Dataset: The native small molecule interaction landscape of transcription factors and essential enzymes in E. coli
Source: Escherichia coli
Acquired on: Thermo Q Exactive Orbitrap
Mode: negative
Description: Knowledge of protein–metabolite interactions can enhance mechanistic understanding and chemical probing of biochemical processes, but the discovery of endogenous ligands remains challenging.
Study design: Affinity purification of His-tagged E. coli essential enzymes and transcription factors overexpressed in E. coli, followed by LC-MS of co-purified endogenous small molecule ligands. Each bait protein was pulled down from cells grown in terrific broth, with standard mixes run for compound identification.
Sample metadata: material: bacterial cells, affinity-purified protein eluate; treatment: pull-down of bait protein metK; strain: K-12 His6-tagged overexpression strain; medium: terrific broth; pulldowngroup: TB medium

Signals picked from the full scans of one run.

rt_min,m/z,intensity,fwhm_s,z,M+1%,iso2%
1.03,492.889,3.5e5,8,-,-,-
1.03,335.941,3.3e5,9,-,-,-
1.03,848.758,3.3e5,8,-,-,-
1.03,670.754,3.1e5,19,-,-,-
1.03,988.645,2.9e5,13,-,-,-
1.03,463.921,2.8e5,7,-,-,-
1.03,532.882,2.6e5,8,-,-,-
1.03,491.916,2.3e5,6,-,-,-
1.03,451.923,2.1e5,6,-,-,-
1.03,598.853,1.9e5,10,-,-,-
1.03,165.983,1.9e5,14,-,-,-
1.03,283.949,1.9e5,10,-,-,-
1.03,776.717,1.9e5,10,-,-,-
1.03,635.857,1.8e5,7,-,-,-
1.03,109.996,1.7e5,8,-,-,-
1.03,429.905,1.5e5,10,-,-,-
1.03,440.933,1.5e5,7,-,-,-
1.03,221.102,1.5e5,21,-,-,-
1.03,638.846,1.4e5,6,-,-,-
1.03,557.887,1.4e5,7,-,-,-
1.03,400.940,1.3e5,5,-,-,-
1.03,145.086,1.2e5,19,-,-,-
1.05,135.044,8.9e6,11,1,9,-
1.05,424.901,2.1e6,9,-,-,-
1.05,464.893,1.5e6,9,-,-,-
1.05,184.097,8.0e5,11,-,-,-
1.05,168.972,5.3e5,27,-,-,-
1.05,469.171,4.1e5,8,-,-,-
1.05,242.175,3.2e5,11,-,-,-
1.05,375.933,3.1e5,9,-,-,-
1.05,140.107,2.8e5,10,-,-,-
1.05,364.906,2.4e5,16,-,-,-
1.05,250.108,2.0e5,10,-,-,-
1.05,489.140,1.9e5,3,-,-,-
1.05,820.716,1.8e5,12,-,-,-
1.05,1141.645,1.7e5,7,-,-,-
1.05,207.138,1.6e5,7,-,-,-
1.05,127.000,1.3e5,15,-,-,-
1.05,954.723,1.3e5,6,-,-,-
1.05,704.817,1.3e5,6,-,-,-
1.07,143.106,1.4e6,12,-,-,-
1.07,171.138,7.4e5,25,1,12,-
1.07,270.942,5.1e5,18,-,-,-
1.07,641.775,3.9e5,14,-,-,-
1.07,169.031,3.1e5,7,-,-,-
1.07,242.947,3.0e5,10,-,-,-
1.07,714.753,2.7e5,12,-,-,-
1.07,115.075,2.7e5,19,-,-,-
1.07,767.736,2.4e5,13,-,-,-
1.07,154.993,2.2e5,12,-,-,-
1.07,129.091,1.9e5,66,-,-,-
1.07,643.796,1.8e5,9,-,-,-
1.07,225.007,1.7e5,11,-,-,-
1.07,108.995,1.7e5,13,-,-,-
1.07,930.202,1.6e5,9,-,-,-
1.07,983.184,1.6e5,9,-,-,-
1.07,283.118,1.5e5,8,-,-,-
1.07,959.666,1.4e5,10,-,-,-
1.07,198.983,1.4e5,9,-,-,-
1.07,536.842,1.4e5,10,-,-,-
1.09,293.930,7.1e6,12,1,3,1
1.09,359.902,6.7e6,12,1,3,2
1.09,227.958,5.1e6,12,-,-,-
1.09,399.894,4.8e6,10,-,-,-
1.09,187.965,4.6e6,14,-,-,-
1.09,465.866,3.5e6,10,1,5,-
1.09,253.938,2.7e6,13,-,-,-
1.09,505.859,2.4e6,10,1,7,-
1.09,571.830,1.7e6,9,1,6,-
1.09,321.925,1.2e6,12,-,-,-
1.09,361.918,1.2e6,10,-,-,-
1.09,427.889,1.1e6,10,-,-,-
1.09,176.975,9.8e5,10,-,-,-
1.09,877.706,9.6e5,12,1,29,-
1.09,677.795,9.3e5,9,-,-,-
1.09,121.031,8.5e5,12,-,-,-
1.09,823.752,8.3e5,9,-,-,-
1.09,508.848,8.0e5,16,-,-,-
1.09,717.787,7.9e5,10,-,-,-
1.09,783.759,6.8e5,8,1,18,-
1.09,646.789,6.5e5,9,-,-,-
1.09,718.274,5.1e5,9,-,-,-
1.09,167.019,4.6e5,8,-,-,-
1.09,333.923,4.2e5,12,-,-,-
1.09,771.256,3.8e5,8,-,-,-
1.09,573.847,3.8e5,10,-,-,-
1.09,416.899,3.7e5,14,-,-,-
1.09,804.241,3.7e5,9,1,36,-
1.09,1109.630,3.6e5,7,-,-,-
1.09,789.402,3.6e5,10,-,-,-
1.09,995.687,3.3e5,8,-,-,-
1.09,1098.653,3.3e5,12,-,-,-
1.09,824.237,3.1e5,8,-,-,-
1.09,1248.579,3.1e5,10,-,-,-
1.09,698.277,3.1e5,8,-,-,-
1.09,639.819,3.0e5,9,-,-,-
1.09,694.756,3.0e5,13,-,-,-
1.09,730.777,2.9e5,6,-,-,-
1.09,590.814,2.7e5,15,-,-,-
1.09,258.942,2.6e5,18,-,-,-
1.09,216.967,2.6e5,12,-,-,-
1.09,555.806,2.6e5,20,-,-,-
1.09,438.914,2.5e5,9,-,-,-
1.09,792.238,2.5e5,10,-,-,-
1.09,560.315,2.5e5,14,-,-,-
1.09,747.739,2.5e5,12,-,-,-
1.09,282.940,2.4e5,9,-,-,-
1.09,679.811,2.4e5,10,-,-,-
1.09,911.700,2.4e5,8,-,-,-
1.09,482.871,2.3e5,15,-,-,-
1.09,1001.330,2.3e5,10,-,-,-
1.09,964.683,2.2e5,7,-,-,-
1.09,1354.544,2.2e5,8,-,-,-
1.09,855.724,2.1e5,7,-,-,-
1.09,963.187,2.0e5,8,-,-,-
1.09,910.206,2.0e5,8,2,73,-
1.09,1004.168,2.0e5,8,-,-,-
1.09,1195.599,1.9e5,9,-,-,-
1.09,979.340,1.9e5,9,-,-,-
1.09,481.898,1.9e5,7,-,-,-
1.09,630.784,1.8e5,16,-,-,-
1.09,430.878,1.7e5,15,-,-,-
1.09,232.965,1.7e5,12,-,-,-
1.09,836.741,1.7e5,6,-,-,-
1.09,860.380,1.7e5,7,3,120,-
1.09,865.721,1.6e5,10,-,-,-
1.09,926.681,1.6e5,13,-,-,-
1.09,149.008,1.5e5,28,-,-,-
1.09,895.700,1.5e5,8,3,115,-
1.09,547.870,1.5e5,7,-,-,-
1.09,800.762,1.4e5,10,-,-,-
1.09,929.716,1.4e5,6,-,-,-
1.09,812.739,1.4e5,12,-,-,-
1.09,378.922,1.3e5,10,-,-,-
1.09,700.273,1.3e5,6,2,108,-
1.09,545.851,1.3e5,8,-,-,-
1.09,128.979,1.3e5,10,-,-,-
1.09,1032.644,1.2e5,12,-,-,-
1.09,124.982,1.2e5,13,-,-,-
1.11,190.954,3.1e6,23,-,-,-
1.11,296.919,2.4e6,19,-,-,-
1.11,362.891,2.0e6,19,1,5,-
1.11,256.926,1.9e6,21,-,-,-
1.11,611.823,1.2e6,10,-,-,-
1.11,144.974,9.4e5,18,-,-,-
1.11,230.947,9.0e5,21,-,-,-
1.11,204.970,7.5e5,21,-,-,-
1.11,574.819,7.3e5,14,-,-,-
1.11,467.882,6.3e5,10,-,-,-
1.11,310.934,6.3e5,15,-,-,-
1.11,533.854,5.2e5,10,-,-,-
1.11,680.784,4.9e5,10,-,-,-
1.11,614.812,4.8e5,13,-,-,-
1.11,699.771,4.6e5,9,1,30,-
1.11,751.259,4.6e5,10,1,28,-
1.11,150.961,4.1e5,20,-,-,-
1.11,1142.615,4.1e5,10,1,24,-
1.11,719.261,3.9e5,9,-,-,-
1.11,683.438,3.8e5,7,-,-,-
1.11,324.914,3.7e5,14,-,-,-
1.11,998.674,3.5e5,10,-,-,-
1.11,889.723,3.5e5,9,-,-,-
1.11,218.949,3.4e5,16,-,-,-
1.11,601.805,3.3e5,10,-,-,-
1.11,786.749,3.2e5,13,-,-,-
1.11,633.293,3.2e5,10,2,66,-
1.11,696.777,3.1e5,12,-,-,-
1.11,805.735,3.1e5,8,-,-,-
1.11,732.091,2.9e5,8,-,-,-
1.11,271.949,2.8e5,12,-,-,-
1.11,267.951,2.8e5,12,-,-,-
1.11,1120.630,2.8e5,9,-,-,-
1.11,707.768,2.6e5,9,-,-,-
1.11,441.905,2.6e5,10,-,-,-
1.11,745.783,2.5e5,7,-,-,-
1.11,588.793,2.5e5,18,-,-,-
1.11,244.962,2.4e5,13,-,-,-
1.11,1035.680,2.4e5,10,-,-,-
1.11,593.807,2.3e5,10,-,-,-
1.11,851.746,2.2e5,9,-,-,-
1.11,1144.630,2.2e5,8,-,-,-
1.11,1071.973,2.0e5,6,-,-,-
1.11,408.883,1.8e5,9,-,-,-
1.11,588.834,1.8e5,10,-,-,-
1.11,706.778,1.8e5,8,-,-,-
1.11,892.711,1.8e5,12,-,-,-
1.11,336.911,1.6e5,16,-,-,-
1.11,338.929,1.6e5,13,-,-,-
1.11,645.295,1.6e5,8,-,-,-
1.11,966.669,1.5e5,13,-,-,-
1.11,470.871,1.5e5,12,-,-,-
1.11,295.946,1.4e5,9,-,-,-
1.11,1082.657,1.4e5,10,-,-,-
1.11,705.769,1.4e5,8,-,-,-
1.11,272.958,1.4e5,14,-,-,-
1.11,137.026,1.3e5,9,-,-,-
1.11,1222.599,1.3e5,8,-,-,-
1.11,1037.154,1.3e5,7,-,-,-
1.11,886.725,1.3e5,8,-,-,-
1.11,1182.608,1.3e5,9,-,-,-
